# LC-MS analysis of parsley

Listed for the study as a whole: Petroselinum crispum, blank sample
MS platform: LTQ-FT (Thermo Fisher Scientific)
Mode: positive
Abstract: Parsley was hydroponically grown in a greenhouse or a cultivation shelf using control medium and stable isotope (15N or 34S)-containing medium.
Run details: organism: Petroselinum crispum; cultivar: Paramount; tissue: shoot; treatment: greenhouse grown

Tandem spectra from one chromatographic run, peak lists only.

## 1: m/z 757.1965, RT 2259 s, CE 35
287.0662 100.

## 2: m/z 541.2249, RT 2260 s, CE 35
333.1840 100 | 349.2924 5 | 351.1093 21 | 378.3883 7 | 379.2495 68 | 386.6622 6 | 391.2736 5 | 419.3455 6 | 421.1839 10 | 427.0230 11 | 450.1603 8 | 481.3435 18 | 493.3336 19 | 499.2426 30 | 504.8166 10 | 508.3795 9 | 511.1069 6 | 523.1992 70.

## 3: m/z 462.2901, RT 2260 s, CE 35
301.1299 26 | 445.3705 15 | 446.2664 100.

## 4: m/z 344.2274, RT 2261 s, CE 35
146.9436 8 | 164.9449 12 | 179.9945 2 | 308.9781 2 | 327.1337 100.

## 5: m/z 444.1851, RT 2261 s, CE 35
228.9203 4 | 247.1913 100 | 267.0792 4 | 282.2739 7 | 283.2526 4 | 296.2594 4 | 315.1351 8 | 323.2219 4 | 374.2831 5 | 398.2110 4 | 399.2462 5 | 403.3317 5 | 407.9094 6 | 409.0968 6 | 417.4790 10 | 426.1620 20 | 427.2360 12 | 429.2082 3.

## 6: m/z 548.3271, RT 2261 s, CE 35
177.0405 3 | 253.1513 2 | 341.1247 100.

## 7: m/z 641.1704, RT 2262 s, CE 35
317.0905 28 | 461.2345 3 | 479.0920 100.

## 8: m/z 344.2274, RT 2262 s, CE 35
146.9917 4 | 164.9111 7 | 327.1469 100.

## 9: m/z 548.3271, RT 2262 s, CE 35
177.0632 3 | 341.1315 100.

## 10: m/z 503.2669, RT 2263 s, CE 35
236.8099 10 | 244.1588 13 | 271.7915 13 | 290.9423 10 | 335.2700 29 | 341.2799 24 | 357.0167 17 | 371.3176 66 | 374.3065 31 | 416.1943 11 | 421.7495 22 | 427.2298 9 | 434.1945 9 | 459.1982 13 | 467.2015 11 | 473.3293 12 | 475.1374 8 | 485.0918 100.

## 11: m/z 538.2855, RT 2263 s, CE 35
333.9722 14 | 340.1376 26 | 374.8387 10 | 376.3434 35 | 377.3255 39 | 406.1232 30 | 407.9672 22 | 419.3768 18 | 423.2402 32 | 451.5049 14 | 453.7604 13 | 460.3662 52 | 479.1784 35 | 484.3216 41 | 494.1031 27 | 516.1195 11 | 520.2490 100 | 521.9723 19.

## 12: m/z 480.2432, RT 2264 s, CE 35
258.9407 15 | 282.8796 8 | 295.0208 18 | 317.1841 23 | 318.1551 100 | 319.2617 23 | 349.3046 9 | 359.1787 6 | 369.0823 19 | 376.2556 6 | 399.0921 16 | 408.1274 13 | 418.6521 7 | 427.1747 6 | 444.6739 7 | 451.3418 7 | 461.8430 20 | 462.4780 17.

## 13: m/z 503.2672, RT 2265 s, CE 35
208.9519 18 | 228.2217 10 | 233.0573 14 | 274.9961 12 | 323.2254 52 | 331.1003 26 | 335.2397 25 | 341.1262 63 | 344.8257 15 | 356.1813 42 | 357.0384 14 | 371.2867 83 | 374.3926 26 | 428.4936 13 | 429.2228 17 | 485.3720 100 | 487.2082 17 | 494.3820 28.

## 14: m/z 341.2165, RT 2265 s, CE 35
102.9947 52 | 133.0591 49 | 147.0319 100 | 177.0867 44 | 191.0104 10 | 209.0789 4 | 221.0694 19 | 235.0329 8 | 253.1917 31 | 265.0074 7 | 297.1918 24 | 309.1725 4 | 322.2808 4 | 323.1257 8.

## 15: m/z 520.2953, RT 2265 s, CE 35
341.1328 42 | 342.1672 45 | 343.2163 100 | 360.0824 3 | 504.1783 2.

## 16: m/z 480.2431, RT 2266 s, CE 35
191.1024 6 | 258.9442 11 | 282.9289 15 | 294.9941 29 | 307.2309 6 | 317.2568 58 | 318.0595 100 | 319.1787 16 | 367.1969 6 | 369.0320 11 | 408.3656 20 | 414.8907 9 | 444.2516 15 | 444.9386 9 | 457.8298 7 | 462.2517 45 | 463.1955 11 | 470.8286 12.

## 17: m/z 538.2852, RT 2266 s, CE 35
334.1342 18 | 340.3049 34 | 358.2781 38 | 376.1237 59 | 377.2769 100 | 409.1048 23 | 419.1447 28 | 479.1559 65 | 484.2426 59 | 487.8292 18 | 494.1514 39 | 500.9216 30 | 502.1852 17 | 503.4740 26 | 519.5287 27 | 520.1780 98 | 520.9630 15 | 524.4772 38.

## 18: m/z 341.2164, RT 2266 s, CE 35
102.9316 52 | 133.0157 52 | 147.0575 100 | 177.0532 38 | 190.9406 11 | 209.1187 5 | 220.9846 13 | 234.7826 11 | 253.0435 33 | 265.0187 7 | 297.2267 17 | 309.0414 2 | 322.3914 3 | 323.0970 11.

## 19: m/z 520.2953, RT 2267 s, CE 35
177.0108 2 | 341.1455 48 | 342.1548 44 | 343.1300 100.

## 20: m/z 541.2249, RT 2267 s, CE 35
333.2004 26 | 334.1855 6 | 377.0616 8 | 379.1636 25 | 380.1396 5 | 395.1683 14 | 403.2658 2 | 506.2609 29 | 524.1002 100.

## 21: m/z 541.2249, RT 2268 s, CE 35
249.0341 2 | 333.2034 34 | 334.1661 9 | 377.1337 10 | 379.2879 30 | 380.1949 7 | 395.1022 10 | 403.2345 2 | 413.2630 2 | 431.0839 4 | 506.1912 47 | 509.1890 3 | 523.5563 18 | 524.1934 100.

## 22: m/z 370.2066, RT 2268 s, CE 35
132.9667 11 | 148.9700 8 | 191.0083 100 | 208.0840 8 | 238.1362 6 | 250.1582 6 | 260.1318 7 | 296.2660 7 | 307.1805 7 | 316.3676 11 | 328.3515 13 | 329.3531 4 | 338.2232 23 | 342.3714 11 | 343.3062 9 | 352.3461 67 | 355.1706 20 | 356.3256 7.

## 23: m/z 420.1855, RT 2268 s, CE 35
185.1049 30 | 222.9705 24 | 235.1806 22 | 276.8506 20 | 283.8262 29 | 288.2310 17 | 294.9837 51 | 298.2203 17 | 300.2021 25 | 318.2259 28 | 334.1168 80 | 376.4317 41 | 379.0593 22 | 384.3073 22 | 391.2600 18 | 397.7731 20 | 402.1386 36 | 403.1282 100.

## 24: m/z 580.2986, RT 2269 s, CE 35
234.9707 5 | 365.0599 100 | 526.3792 9 | 527.0651 45.

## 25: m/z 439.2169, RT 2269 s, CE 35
251.1262 11 | 277.3140 11 | 302.3103 11 | 307.2023 18 | 341.3486 38 | 360.1681 14 | 375.0619 10 | 378.1757 21 | 379.4367 14 | 391.1824 34 | 393.1218 17 | 395.2982 17 | 403.6724 12 | 408.1924 11 | 408.9803 28 | 420.3206 10 | 421.2854 100 | 422.2884 15.

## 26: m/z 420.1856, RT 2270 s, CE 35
132.9185 10 | 148.9435 12 | 222.9358 25 | 238.9671 18 | 244.1396 12 | 277.3022 10 | 288.2686 9 | 294.7872 100 | 304.7826 11 | 314.0873 23 | 375.1919 20 | 376.7531 8 | 391.0871 16 | 401.3374 13 | 402.4539 27 | 403.3223 33 | 405.2815 16 | 408.4888 11.

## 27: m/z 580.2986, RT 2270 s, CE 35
235.0193 4 | 365.0838 100 | 490.9321 2 | 526.8476 52.

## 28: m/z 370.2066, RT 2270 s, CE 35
162.1429 13 | 190.2367 10 | 191.0592 100 | 198.1801 10 | 207.1553 26 | 208.1021 37 | 215.9721 12 | 226.1236 10 | 231.9380 10 | 236.1990 15 | 268.1307 11 | 309.8480 22 | 311.2531 26 | 326.2955 11 | 337.3584 9 | 352.1799 49 | 352.8451 11 | 361.4380 13.

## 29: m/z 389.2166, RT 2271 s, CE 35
189.1463 3 | 227.0652 6 | 285.1241 3 | 315.3938 3 | 345.0913 26 | 353.2314 3 | 356.8643 4 | 358.6915 4 | 361.1785 7 | 371.1440 39 | 372.2621 100.

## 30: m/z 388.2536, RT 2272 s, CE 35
371.1959 100.

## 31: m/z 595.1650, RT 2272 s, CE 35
271.1252 7 | 433.2192 4 | 457.2487 33 | 475.2502 12 | 481.2673 3 | 499.1940 6 | 511.0828 10 | 523.2437 6 | 529.2057 14 | 541.2523 8 | 559.1667 25 | 577.1136 100.

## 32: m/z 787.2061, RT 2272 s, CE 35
287.0892 100.

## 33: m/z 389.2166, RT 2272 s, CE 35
227.1960 7 | 315.7075 2 | 345.1378 14 | 371.1781 21 | 372.1742 100.

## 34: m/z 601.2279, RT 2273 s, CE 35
439.1229 32 | 565.1689 10 | 583.2476 100 | 584.2235 7.

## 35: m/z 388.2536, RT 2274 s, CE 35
371.1563 100.

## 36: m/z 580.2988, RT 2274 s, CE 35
191.0872 3 | 236.1983 3 | 365.0880 44 | 366.0644 100 | 492.1662 3 | 527.3226 27 | 528.1331 47 | 545.8950 3.

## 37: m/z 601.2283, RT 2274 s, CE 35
439.2575 22 | 456.9626 3 | 565.2468 5 | 582.5102 10 | 583.2859 100 | 584.3821 7.

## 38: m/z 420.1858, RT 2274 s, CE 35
127.1257 9 | 149.9745 7 | 206.0415 15 | 223.0726 42 | 224.1138 48 | 235.2153 11 | 241.9827 26 | 251.0345 7 | 257.0646 7 | 258.9193 75 | 259.9886 77 | 289.3625 12 | 294.1889 7 | 294.9363 60 | 296.0453 100 | 375.7266 11 | 403.2489 73 | 404.1145 17.

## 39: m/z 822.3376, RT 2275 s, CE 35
255.8911 39 | 269.9604 23 | 378.7180 61 | 426.5100 24 | 449.3459 100 | 465.2393 53 | 497.8571 51 | 559.5445 22 | 646.2663 73 | 660.4759 73 | 690.4819 71 | 697.4396 27 | 714.4097 32 | 773.0344 34 | 778.1275 69 | 804.2132 74.

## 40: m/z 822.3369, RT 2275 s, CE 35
288.2016 6 | 356.1260 10 | 642.6959 13 | 643.8099 6 | 645.6539 11 | 660.1866 100 | 733.4186 10 | 774.7318 7 | 804.0370 10.

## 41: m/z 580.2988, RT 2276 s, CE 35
188.9775 2 | 191.1333 2 | 192.0293 2 | 234.9789 5 | 236.0181 3 | 365.2376 47 | 366.2158 100 | 419.3068 2 | 492.0219 3 | 527.8575 81 | 545.5845 3.

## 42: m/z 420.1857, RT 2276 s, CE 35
149.9837 6 | 205.0014 7 | 206.0816 7 | 222.9761 37 | 224.0926 38 | 241.7413 23 | 257.3255 6 | 258.2147 16 | 258.8531 57 | 259.8503 44 | 277.3092 7 | 287.8658 7 | 288.9776 11 | 294.2333 12 | 294.9097 100 | 295.9669 76 | 403.3168 37 | 404.0594 18.

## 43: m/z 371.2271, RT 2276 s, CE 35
132.9598 100 | 175.0366 3 | 177.0668 79 | 191.0916 4 | 195.1426 4 | 209.1465 9 | 220.9365 30 | 239.1086 8 | 265.0391 21 | 283.2075 38 | 309.0418 4 | 327.1766 38 | 353.1096 12.

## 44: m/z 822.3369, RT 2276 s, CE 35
304.9167 16 | 368.1697 13 | 499.3173 17 | 582.6405 20 | 613.2052 13 | 630.2438 14 | 643.2535 23 | 651.2592 14 | 656.2324 54 | 661.1794 47 | 662.9255 44 | 666.6712 13 | 695.4354 30 | 777.2697 21 | 783.0143 14 | 786.9759 28 | 805.0945 100 | 807.4464 76.

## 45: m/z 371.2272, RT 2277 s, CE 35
116.9497 2 | 131.0457 3 | 133.0056 100 | 175.1307 3 | 177.0621 94 | 179.0949 4 | 191.1585 6 | 195.1818 6 | 209.1028 11 | 221.1587 20 | 239.1293 7 | 265.0695 30 | 283.2853 33 | 309.1266 7 | 327.2405 42 | 353.2379 15.

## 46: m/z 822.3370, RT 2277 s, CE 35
363.2129 6 | 470.3619 6 | 499.1890 6 | 558.2073 11 | 562.6929 25 | 574.9498 7 | 631.0522 12 | 646.2474 5 | 647.1682 19 | 661.2009 27 | 676.0988 16 | 690.1253 9 | 692.5919 30 | 751.7270 12 | 787.2623 9 | 789.1555 32 | 796.6085 37 | 805.4765 100.

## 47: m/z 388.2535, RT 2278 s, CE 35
371.4156 21 | 372.1959 100.

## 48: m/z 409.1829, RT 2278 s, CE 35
153.9663 8 | 219.0593 11 | 233.1694 45 | 247.0904 19 | 275.1506 16 | 279.1115 20 | 306.1613 26 | 309.2384 19 | 318.3914 9 | 325.0813 76 | 326.2693 9 | 335.2739 7 | 346.2591 16 | 389.4815 13 | 390.3397 57 | 391.3353 100 | 392.2256 8.

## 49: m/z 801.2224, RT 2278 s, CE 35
271.0357 100.

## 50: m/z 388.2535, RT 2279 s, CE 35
371.1405 9 | 372.2043 100.

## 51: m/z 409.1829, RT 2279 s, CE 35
146.0066 13 | 154.1194 13 | 176.1695 14 | 226.8212 12 | 247.1729 13 | 261.1248 36 | 279.0518 15 | 295.2682 45 | 325.1180 24 | 347.2570 17 | 363.1159 31 | 364.3403 34 | 365.2519 12 | 379.4665 22 | 390.2856 96 | 391.2136 100 | 392.0011 15 | 399.4101 16.

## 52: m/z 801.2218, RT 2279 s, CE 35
270.9796 100.

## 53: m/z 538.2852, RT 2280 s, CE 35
209.2369 57 | 210.0404 24 | 228.1502 25 | 331.3104 8 | 333.2356 23 | 341.2692 10 | 341.9492 10 | 343.0932 14 | 377.2798 36 | 393.1708 10 | 403.1788 47 | 419.1986 10 | 421.2569 64 | 495.2646 14 | 503.2377 16 | 505.2140 12 | 521.3091 100 | 522.4761 11.

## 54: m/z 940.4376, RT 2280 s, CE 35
308.1165 71 | 418.9395 15 | 634.6599 32 | 646.5314 63 | 708.2474 67 | 764.2599 100 | 793.1620 19 | 811.3486 27 | 836.4791 58 | 912.4175 17.

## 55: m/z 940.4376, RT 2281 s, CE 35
385.1171 52 | 414.3546 26 | 495.1490 23 | 567.1715 45 | 635.2218 49 | 734.0543 58 | 764.0794 92 | 764.6994 44 | 854.1959 31 | 858.6808 98 | 862.4948 100 | 922.7357 35.

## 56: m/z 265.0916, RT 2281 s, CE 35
91.0476 5 | 138.1123 4 | 145.0296 30 | 149.0520 4 | 157.1440 14 | 163.1324 10 | 173.1250 6 | 175.1460 15 | 189.0770 6 | 193.2361 3 | 196.1142 3 | 199.1879 5 | 201.2325 5 | 217.0866 8 | 223.0413 3 | 228.9687 63 | 237.1824 17 | 247.0177 100.

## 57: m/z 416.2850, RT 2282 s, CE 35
172.1399 3 | 176.8922 3 | 234.2971 3 | 283.2417 4 | 371.2937 100 | 388.8622 2 | 397.7266 13 | 407.6960 2.

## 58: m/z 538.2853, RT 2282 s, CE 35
209.1625 18 | 210.1747 34 | 227.1420 23 | 228.1342 21 | 317.0176 8 | 331.1069 14 | 359.1539 11 | 372.1047 7 | 377.2765 25 | 389.0906 7 | 403.2491 27 | 411.4929 9 | 421.2989 33 | 479.2584 9 | 489.2202 14 | 495.3214 12 | 505.4655 17 | 521.2193 100.

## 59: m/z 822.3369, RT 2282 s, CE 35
286.1880 8 | 365.1275 7 | 422.3833 84 | 554.4383 7 | 576.1108 11 | 623.0119 100 | 625.9122 12 | 648.2995 7 | 659.3561 19 | 662.2613 45 | 691.8875 21 | 780.5449 10 | 806.3416 52.

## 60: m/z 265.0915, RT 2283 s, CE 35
97.0334 2 | 114.9059 4 | 116.9742 5 | 132.9008 2 | 139.0429 4 | 145.0679 16 | 147.0935 2 | 149.0982 7 | 156.9473 2 | 160.9005 6 | 163.0610 3 | 171.1123 3 | 175.0712 11 | 211.0115 4 | 217.1857 4 | 228.9389 100 | 236.9833 6 | 247.1683 96.
